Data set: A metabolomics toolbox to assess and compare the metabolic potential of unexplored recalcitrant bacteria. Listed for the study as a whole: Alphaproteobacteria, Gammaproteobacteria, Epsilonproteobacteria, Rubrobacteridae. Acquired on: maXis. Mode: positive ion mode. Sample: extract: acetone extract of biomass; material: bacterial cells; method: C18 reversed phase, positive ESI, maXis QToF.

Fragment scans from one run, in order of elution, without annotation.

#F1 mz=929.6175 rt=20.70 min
927.6032	0.047
929.6176	1.000

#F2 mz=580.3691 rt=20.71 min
199.1334	0.024
226.9510	0.008
283.2654	0.016
284.2672	0.010
580.3690	1.000

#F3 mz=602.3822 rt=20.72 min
199.1331	0.023
283.2636	0.021
536.8467	0.010
600.3784	0.009
602.3819	1.000

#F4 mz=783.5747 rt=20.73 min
86.0963	0.155
125.0000	0.128
184.0735	1.000
393.2977	0.441
394.3013	0.097
413.2671	0.205
414.2706	0.056

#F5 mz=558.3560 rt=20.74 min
199.1344	0.018
283.2640	0.015
558.3555	1.000

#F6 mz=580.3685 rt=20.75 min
199.1332	0.023
242.9272	0.008
283.2634	0.027
580.3687	1.000

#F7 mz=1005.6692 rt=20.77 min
749.4268	0.009
833.5604	0.007
887.5650	0.006
1003.6298	0.008
1005.6696	1.000

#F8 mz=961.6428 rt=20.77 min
959.6187	0.007
961.6428	1.000

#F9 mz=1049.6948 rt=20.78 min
793.4547	0.020
794.4578	0.014
877.5795	0.015
1049.6937	1.000

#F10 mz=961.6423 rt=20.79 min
705.4057	0.009
789.5321	0.006
961.6429	1.000

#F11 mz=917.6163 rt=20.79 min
915.5999	0.007
917.6163	1.000

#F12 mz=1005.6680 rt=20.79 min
749.4293	0.009
833.5599	0.009
1005.6683	1.000

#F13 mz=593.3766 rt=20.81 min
109.1018	0.006
199.1328	0.027
309.2791	0.019
310.2843	0.007
591.3812	0.006
593.3767	1.000

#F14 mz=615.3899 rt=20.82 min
109.1007	0.006
199.1336	0.025
309.2798	0.023
310.2838	0.006
613.3934	0.006
613.4293	0.013
615.3903	1.000

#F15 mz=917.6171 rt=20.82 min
661.3727	0.006
745.5072	0.006
917.6163	1.000

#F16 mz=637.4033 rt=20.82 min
199.1333	0.032
200.1367	0.006
226.9528	0.008
309.2788	0.022
571.3640	0.009
571.8641	0.007
606.4004	0.006
635.4036	0.011
637.4031	1.000

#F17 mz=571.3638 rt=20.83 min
199.1333	0.023
309.2802	0.013
569.4022	0.007
571.3629	1.000

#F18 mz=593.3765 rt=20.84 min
199.1334	0.024
309.2800	0.024
310.2825	0.007
593.3769	1.000

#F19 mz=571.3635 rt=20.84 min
199.1333	0.024
309.2790	0.014
571.3631	1.000

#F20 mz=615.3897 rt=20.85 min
109.1009	0.005
199.1331	0.026
200.1380	0.006
309.2786	0.020
310.2834	0.006
549.3488	0.005
613.4270	0.010
615.3895	1.000

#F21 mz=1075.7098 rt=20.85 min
621.3466	0.008
749.4252	0.005
793.4548	0.032
794.4559	0.009
865.4758	0.009
866.4843	0.005
879.4900	0.005
903.6041	0.019
904.6023	0.010
1073.7008	0.012
1075.7112	1.000

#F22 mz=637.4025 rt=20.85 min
109.1008	0.007
199.1321	0.032
226.9510	0.011
309.2797	0.016
310.2838	0.008
571.3640	0.009
571.8669	0.010
606.3995	0.013
635.4074	0.012
637.4030	1.000

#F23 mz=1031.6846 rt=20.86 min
749.4291	0.015
750.4327	0.006
821.4510	0.011
859.5749	0.010
860.5797	0.007
1029.6742	0.011
1031.6849	1.000

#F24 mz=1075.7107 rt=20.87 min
199.1332	0.005
621.3460	0.007
793.4559	0.033
794.4584	0.014
865.4784	0.008
879.4918	0.006
903.5994	0.022
904.6031	0.011
1073.6991	0.011
1075.7109	1.000

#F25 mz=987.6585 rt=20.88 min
705.4034	0.008
777.4251	0.006
985.6400	0.011
987.6583	1.000

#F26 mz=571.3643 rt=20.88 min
199.1325	0.018
309.2801	0.014
569.4027	0.014
571.3635	1.000

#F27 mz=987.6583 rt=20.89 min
199.1332	0.007
705.4022	0.009
985.6470	0.007
987.6584	1.000

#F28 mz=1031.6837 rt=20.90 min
749.4284	0.016
750.4351	0.007
821.4503	0.010
859.5737	0.012
1029.6953	0.013
1031.6853	1.000

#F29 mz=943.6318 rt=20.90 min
661.3776	0.008
941.6183	0.011
943.6321	1.000

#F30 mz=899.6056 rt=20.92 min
727.4973	0.005
897.5916	0.009
899.6058	1.000

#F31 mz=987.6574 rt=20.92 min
705.4023	0.007
777.4250	0.008
815.5449	0.006
985.6603	0.009
987.6578	1.000

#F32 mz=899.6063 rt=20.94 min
617.3494	0.005
897.5925	0.007
899.6066	1.000

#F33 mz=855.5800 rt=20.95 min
226.9519	0.007
853.5618	0.011
855.5801	1.000

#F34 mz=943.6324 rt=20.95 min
226.9519	0.006
661.3784	0.010
733.4011	0.007
808.5831	0.012
809.5886	0.006
941.6408	0.008
943.6320	1.000

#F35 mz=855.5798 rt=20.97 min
90.9766	0.005
226.9523	0.009
853.5660	0.006
855.5804	1.000

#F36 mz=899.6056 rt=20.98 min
226.9516	0.006
617.3505	0.005
897.5929	0.007
899.6060	1.000

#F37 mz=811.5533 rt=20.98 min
86.0963	0.024
125.0000	0.010
146.9826	0.012
184.0738	0.094
626.5206	0.008
750.5088	0.010
809.5394	0.012
809.5834	0.018
811.5535	1.000

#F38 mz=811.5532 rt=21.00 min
86.0959	0.011
124.9999	0.009
146.9813	0.006
184.0736	0.071
226.9519	0.006
750.5111	0.010
809.5452	0.006
809.5852	0.018
811.5534	1.000

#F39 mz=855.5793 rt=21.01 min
90.9773	0.022
158.9645	0.012
226.9522	0.033
651.3987	0.015
855.5812	1.000

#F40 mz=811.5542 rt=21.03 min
86.0967	0.015
125.0007	0.012
146.9812	0.011
184.0735	0.117
626.5206	0.011
750.5149	0.013
809.5840	0.030
811.5529	1.000
